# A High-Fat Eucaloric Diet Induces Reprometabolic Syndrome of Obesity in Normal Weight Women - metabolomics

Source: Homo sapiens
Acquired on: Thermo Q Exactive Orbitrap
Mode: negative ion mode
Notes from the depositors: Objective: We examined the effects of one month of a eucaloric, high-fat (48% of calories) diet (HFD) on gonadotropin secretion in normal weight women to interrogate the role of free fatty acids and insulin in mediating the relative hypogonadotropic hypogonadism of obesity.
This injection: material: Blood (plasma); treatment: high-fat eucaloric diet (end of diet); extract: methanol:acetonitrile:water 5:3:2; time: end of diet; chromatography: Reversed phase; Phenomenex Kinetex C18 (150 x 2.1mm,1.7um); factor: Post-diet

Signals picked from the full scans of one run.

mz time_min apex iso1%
142.928 3.83 8.8e4 -
198.931 3.83 7.1e4 -
316.890 3.83 6.9e4 -
540.331 3.83 6.7e4 -
156.990 3.83 6.1e4 -
157.086 3.83 5.9e4 -
704.379 3.83 5.8e4 -
855.502 3.83 5.1e4 -
131.070 3.83 4.6e4 -
640.293 3.83 4.6e4 -
215.846 3.83 4.5e4 -
159.942 3.83 4.2e4 -
524.300 3.83 4.0e4 -
220.960 3.83 1.5e5 -
192.911 3.83 1.4e5 -
257.847 3.83 8.8e4 -
201.957 3.83 8.4e4 -
311.169 3.83 8.0e4 -
221.121 3.83 7.4e4 -
156.000 3.83 5.9e4 -
117.923 3.83 5.3e4 -
625.356 3.83 5.0e4 -
600.205 3.83 4.9e4 -
113.988 3.83 4.7e4 -
232.869 3.83 4.4e4 -
156.998 3.83 4.3e4 -
119.033 3.84 2.2e5 -
519.261 3.84 1.5e5 41
257.925 3.84 8.5e4 -
236.971 3.84 7.3e4 -
145.061 3.84 6.9e4 -
93.000 3.84 3.9e4 -
175.079 3.84 3.9e4 -
193.099 3.84 3.8e4 -
145.097 3.85 3.3e5 -
201.135 3.85 8.7e4 -
100.925 3.85 6.4e4 -
241.092 3.85 6.2e4 -
233.867 3.85 3.5e4 -
108.038 3.85 3.2e4 -
157.122 3.85 7.5e4 -
88.039 3.85 7.0e4 -
202.928 3.85 5.1e4 -
131.081 3.86 1.7e5 -
73.028 3.86 9.9e4 -
180.066 3.86 4.4e4 -
116.893 3.86 9.2e4 -
176.970 3.86 3.6e4 -
149.035 3.86 3.5e4 -
112.936 3.87 4.9e4 -
256.236 3.87 3.5e4 -
134.059 3.87 3.3e4 -
281.249 3.87 1.1e5 -
219.851 3.87 7.4e4 -
116.071 3.87 5.9e4 -
179.093 3.87 3.8e4 -
103.002 3.88 1.3e5 -
521.276 3.88 1.2e5 42
452.279 3.88 8.8e4 -
66.016 3.88 8.0e4 -
143.107 3.88 6.2e4 -
153.066 3.88 5.7e4 -
149.071 3.88 5.6e4 -
254.997 3.88 4.6e4 -
160.087 3.88 4.2e4 -
113.925 3.88 3.4e4 -
98.043 3.88 3.3e4 -
242.105 3.88 3.2e4 -
145.032 3.89 8.0e4 -
272.884 3.89 1.4e5 -
206.944 3.89 1.4e5 -
126.055 3.89 4.7e4 -
217.073 3.89 4.1e4 -
119.035 3.89 4.0e4 -
297.244 3.89 3.9e4 -
182.056 3.89 3.9e4 -
162.030 3.89 3.8e4 -
126.018 3.89 3.3e4 -
201.025 3.90 3.1e5 -
160.938 3.90 1.7e5 -
228.064 3.90 1.2e5 -
130.086 3.90 1.2e5 -
163.952 3.90 9.8e4 -
207.942 3.90 9.1e4 -
240.982 3.90 9.0e4 -
162.934 3.90 7.8e4 -
226.966 3.90 7.8e4 -
192.928 3.90 7.2e4 -
104.034 3.90 7.2e4 -
236.878 3.90 6.8e4 -
101.059 3.90 6.7e4 -
171.102 3.90 6.7e4 -
276.948 3.90 6.6e4 -
222.955 3.90 6.2e4 -
174.863 3.90 6.0e4 -
171.047 3.90 5.5e4 -
208.940 3.90 5.2e4 -
113.023 3.90 5.0e4 -
135.038 3.90 4.6e4 -
162.966 3.90 4.5e4 -
